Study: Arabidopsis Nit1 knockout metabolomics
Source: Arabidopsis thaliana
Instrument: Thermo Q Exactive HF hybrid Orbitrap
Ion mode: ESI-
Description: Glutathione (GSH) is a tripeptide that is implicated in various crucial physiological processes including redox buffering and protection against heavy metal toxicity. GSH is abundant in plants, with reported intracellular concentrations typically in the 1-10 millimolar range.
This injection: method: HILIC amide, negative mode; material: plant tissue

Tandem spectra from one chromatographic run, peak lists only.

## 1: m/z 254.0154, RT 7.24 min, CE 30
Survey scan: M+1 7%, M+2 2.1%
61.9870 Th / 100

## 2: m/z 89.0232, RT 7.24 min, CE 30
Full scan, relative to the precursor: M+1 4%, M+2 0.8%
53.3908 Th / 11 | 59.0124 Th / 91 | 73.9777 Th / 11 | 89.0232 Th / 100

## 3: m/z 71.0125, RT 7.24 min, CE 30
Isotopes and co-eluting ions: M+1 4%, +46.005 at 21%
51.2459 Th / 5 | 53.0021 Th / 6 | 71.0126 Th / 100

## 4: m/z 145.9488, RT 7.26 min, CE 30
60.0317 Th / 9 | 61.9870 Th / 100 | 133.2411 Th / 11

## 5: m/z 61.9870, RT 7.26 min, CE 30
61.9870 Th / 100

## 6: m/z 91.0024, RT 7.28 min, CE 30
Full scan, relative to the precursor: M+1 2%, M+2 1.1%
51.1931 Th / 99 | 56.6725 Th / 87 | 58.5154 Th / 95 | 74.8995 Th / 100

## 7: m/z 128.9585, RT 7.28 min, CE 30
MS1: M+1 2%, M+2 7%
57.0333 Th / 90 | 67.0177 Th / 100 | 75.0684 Th / 18 | 85.0280 Th / 26

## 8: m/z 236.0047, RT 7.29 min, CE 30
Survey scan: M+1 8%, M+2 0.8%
61.9870 Th / 100 | 142.9977 Th / 10

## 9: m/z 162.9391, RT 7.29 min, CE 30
61.9870 Th / 100 | 78.9847 Th / 6

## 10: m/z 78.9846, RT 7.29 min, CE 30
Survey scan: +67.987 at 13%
63.9611 Th / 100 | 78.9847 Th / 8

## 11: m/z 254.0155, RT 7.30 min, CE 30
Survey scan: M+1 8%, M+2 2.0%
61.9870 Th / 100

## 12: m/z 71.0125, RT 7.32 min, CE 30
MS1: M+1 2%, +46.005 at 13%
53.0020 Th / 5 | 71.0125 Th / 100

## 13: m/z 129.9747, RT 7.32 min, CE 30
54.3402 Th / 3 | 61.9871 Th / 100 | 67.8685 Th / 3 | 68.0735 Th / 3 | 77.5934 Th / 3 | 79.2132 Th / 3 | 90.2641 Th / 3 | 100.1902 Th / 3 | 106.6576 Th / 3 | 117.0569 Th / 3

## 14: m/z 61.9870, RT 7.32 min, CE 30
61.9870 Th / 100

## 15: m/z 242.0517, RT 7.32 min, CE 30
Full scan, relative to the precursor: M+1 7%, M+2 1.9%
61.9870 Th / 100

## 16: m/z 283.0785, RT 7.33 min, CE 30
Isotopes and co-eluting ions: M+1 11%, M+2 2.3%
61.9871 Th / 100

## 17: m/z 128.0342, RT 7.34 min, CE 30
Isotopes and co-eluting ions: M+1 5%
82.0286 Th / 4 | 128.0343 Th / 100

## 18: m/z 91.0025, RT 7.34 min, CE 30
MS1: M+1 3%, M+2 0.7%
50.9443 Th / 77 | 66.7326 Th / 100 | 71.8120 Th / 83

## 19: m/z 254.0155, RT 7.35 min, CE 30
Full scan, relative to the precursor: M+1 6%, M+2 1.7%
61.9871 Th / 100

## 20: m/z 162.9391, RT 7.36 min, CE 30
61.9871 Th / 100 | 103.0023 Th / 2 | 119.0339 Th / 2

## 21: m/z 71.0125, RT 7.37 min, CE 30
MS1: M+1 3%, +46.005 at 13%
51.4862 Th / 3 | 53.0020 Th / 5 | 71.0126 Th / 100

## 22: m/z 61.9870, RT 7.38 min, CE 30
61.9870 Th / 100

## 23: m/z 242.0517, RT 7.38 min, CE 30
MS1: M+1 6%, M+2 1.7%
61.9870 Th / 100

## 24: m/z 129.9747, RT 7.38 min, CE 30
51.6317 Th / 3 | 61.9870 Th / 100 | 79.5772 Th / 2 | 103.5717 Th / 2

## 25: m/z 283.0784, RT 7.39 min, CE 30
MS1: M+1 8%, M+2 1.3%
61.9871 Th / 100

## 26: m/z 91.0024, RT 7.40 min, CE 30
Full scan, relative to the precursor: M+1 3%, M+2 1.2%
51.1102 Th / 81 | 54.3765 Th / 97 | 59.9335 Th / 100 | 66.0357 Th / 92 | 69.6333 Th / 84 | 88.0849 Th / 83

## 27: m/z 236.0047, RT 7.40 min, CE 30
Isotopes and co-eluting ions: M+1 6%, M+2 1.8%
61.9870 Th / 100 | 142.9977 Th / 9

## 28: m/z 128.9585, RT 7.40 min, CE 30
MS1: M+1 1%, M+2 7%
55.9058 Th / 38 | 57.0332 Th / 78 | 67.0176 Th / 100

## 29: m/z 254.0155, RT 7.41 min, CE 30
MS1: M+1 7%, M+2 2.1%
61.9870 Th / 100

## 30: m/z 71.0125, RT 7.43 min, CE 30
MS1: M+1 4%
53.0019 Th / 5 | 68.9970 Th / 4 | 71.0126 Th / 100

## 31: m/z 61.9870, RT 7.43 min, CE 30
61.9870 Th / 100

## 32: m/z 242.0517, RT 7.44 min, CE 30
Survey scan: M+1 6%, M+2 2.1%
61.9870 Th / 100

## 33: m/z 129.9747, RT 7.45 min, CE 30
61.9871 Th / 100 | 124.4573 Th / 2

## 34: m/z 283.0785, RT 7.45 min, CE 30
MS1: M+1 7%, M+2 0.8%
61.9870 Th / 100

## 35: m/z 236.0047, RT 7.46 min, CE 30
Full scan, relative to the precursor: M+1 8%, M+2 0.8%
61.9870 Th / 100 | 142.9976 Th / 11

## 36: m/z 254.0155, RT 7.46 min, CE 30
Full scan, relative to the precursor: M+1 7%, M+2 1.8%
61.9871 Th / 100

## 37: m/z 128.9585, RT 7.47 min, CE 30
57.0333 Th / 77 | 67.0175 Th / 100 | 85.0279 Th / 25 | 110.1051 Th / 18

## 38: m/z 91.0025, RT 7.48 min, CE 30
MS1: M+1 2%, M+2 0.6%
50.9369 Th / 85 | 62.0977 Th / 91 | 65.3461 Th / 100 | 75.6890 Th / 97 | 76.5452 Th / 91 | 85.2290 Th / 97

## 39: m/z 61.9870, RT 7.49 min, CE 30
61.9870 Th / 100

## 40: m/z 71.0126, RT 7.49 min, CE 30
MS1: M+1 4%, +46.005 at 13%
53.0022 Th / 5 | 57.8894 Th / 4 | 71.0126 Th / 100

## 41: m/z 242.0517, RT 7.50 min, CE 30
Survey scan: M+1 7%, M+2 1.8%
61.9871 Th / 100

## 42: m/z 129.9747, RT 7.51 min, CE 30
55.4087 Th / 4 | 55.8543 Th / 4 | 61.9871 Th / 100 | 62.8409 Th / 4 | 74.2770 Th / 4

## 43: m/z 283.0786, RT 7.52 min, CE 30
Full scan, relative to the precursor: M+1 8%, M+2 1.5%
61.9870 Th / 100

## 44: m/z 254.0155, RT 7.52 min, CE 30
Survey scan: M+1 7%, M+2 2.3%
61.9870 Th / 100

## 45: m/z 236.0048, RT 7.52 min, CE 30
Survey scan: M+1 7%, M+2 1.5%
61.9871 Th / 100 | 142.9977 Th / 11

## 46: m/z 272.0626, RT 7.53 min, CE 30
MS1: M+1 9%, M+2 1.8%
61.9871 Th / 100

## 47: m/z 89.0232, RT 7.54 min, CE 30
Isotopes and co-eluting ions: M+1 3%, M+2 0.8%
59.0126 Th / 50 | 71.0126 Th / 10 | 77.9357 Th / 10 | 89.0234 Th / 100

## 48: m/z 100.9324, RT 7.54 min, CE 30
73.0283 Th / 7 | 100.9325 Th / 100

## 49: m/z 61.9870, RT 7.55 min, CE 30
61.9871 Th / 100

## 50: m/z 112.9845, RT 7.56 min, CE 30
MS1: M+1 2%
57.0334 Th / 20 | 71.0123 Th / 16 | 77.7589 Th / 25 | 78.1876 Th / 17 | 85.0282 Th / 100 | 86.5685 Th / 19

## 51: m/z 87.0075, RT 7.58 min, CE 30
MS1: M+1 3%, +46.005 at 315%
59.0126 Th / 3 | 72.9918 Th / 11 | 76.0412 Th / 2 | 87.0076 Th / 100
